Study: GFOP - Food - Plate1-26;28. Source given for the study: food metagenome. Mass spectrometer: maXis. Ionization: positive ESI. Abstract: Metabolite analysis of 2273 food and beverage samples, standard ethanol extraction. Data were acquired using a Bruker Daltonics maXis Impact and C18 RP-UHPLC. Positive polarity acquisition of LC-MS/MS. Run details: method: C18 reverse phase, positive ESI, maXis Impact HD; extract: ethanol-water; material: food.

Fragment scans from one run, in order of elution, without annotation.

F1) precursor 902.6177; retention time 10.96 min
peak_mz      Abundance
157.105      21
505.335      28
563.374      36
737.500      21
795.549      22
902.625      999

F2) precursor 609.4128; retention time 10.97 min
peak_mz      Abundance
310.312      29
563.553      31
607.523      38
609.412      999

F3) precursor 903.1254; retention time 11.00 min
peak_mz      Abundance
117.090      18
186.124      15
389.259      15
447.291      17
505.331      23
795.539      18
901.603      87
903.122      999

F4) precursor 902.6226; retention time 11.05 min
peak_mz      Abundance
319.211      26
505.336      24
795.556      30
902.620      999

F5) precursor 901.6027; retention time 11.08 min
peak_mz      Abundance
87.046       22
99.083       16
175.133      18
229.142      17
258.164      17
359.208      16
417.252      17
475.287      15
533.335      15
591.377      23
649.413      29
765.497      19
879.102      18
899.136      27
901.598      999

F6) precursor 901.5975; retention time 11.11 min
peak_mz      Abundance
87.045       17
99.081       12
101.096      11
117.093      11
359.208      13
417.245      22
418.249      11
533.332      35
591.376      21
647.392      11
649.412      24
707.418      13
707.454      20
823.535      12
879.102      10
899.115      19
899.615      17
901.597      999

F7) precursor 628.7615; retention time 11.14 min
peak_mz      Abundance
458.202      76
513.263      79
625.391      89
628.757      999

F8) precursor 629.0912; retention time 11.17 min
peak_mz      Abundance
438.288      37
496.323      33
629.092      999

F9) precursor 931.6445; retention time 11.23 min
peak_mz      Abundance
157.122      19
506.347      26
599.506      23
621.411      27
795.550      20
929.150      30
931.641      999

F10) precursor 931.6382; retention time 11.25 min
peak_mz      Abundance
157.121      24
206.140      20
649.423      24
679.460      17
707.454      20
796.544      22
931.636      999

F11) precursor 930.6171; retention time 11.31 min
peak_mz      Abundance
115.075      14
157.123      13
311.296      13
319.206      14
417.246      21
475.289      29
533.338      32
591.375      22
599.503      16
649.409      29
679.472      12
708.473      12
765.501      15
823.547      13
907.578      13
907.617      14
928.147      24
928.649      26
930.618      999

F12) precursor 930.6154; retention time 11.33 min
peak_mz      Abundance
87.044       24
99.081       22
157.123      16
200.119      16
475.297      16
534.343      15
599.512      15
649.417      18
707.448      19
765.504      16
823.543      18
908.107      18
928.136      35
928.638      21
930.617      999
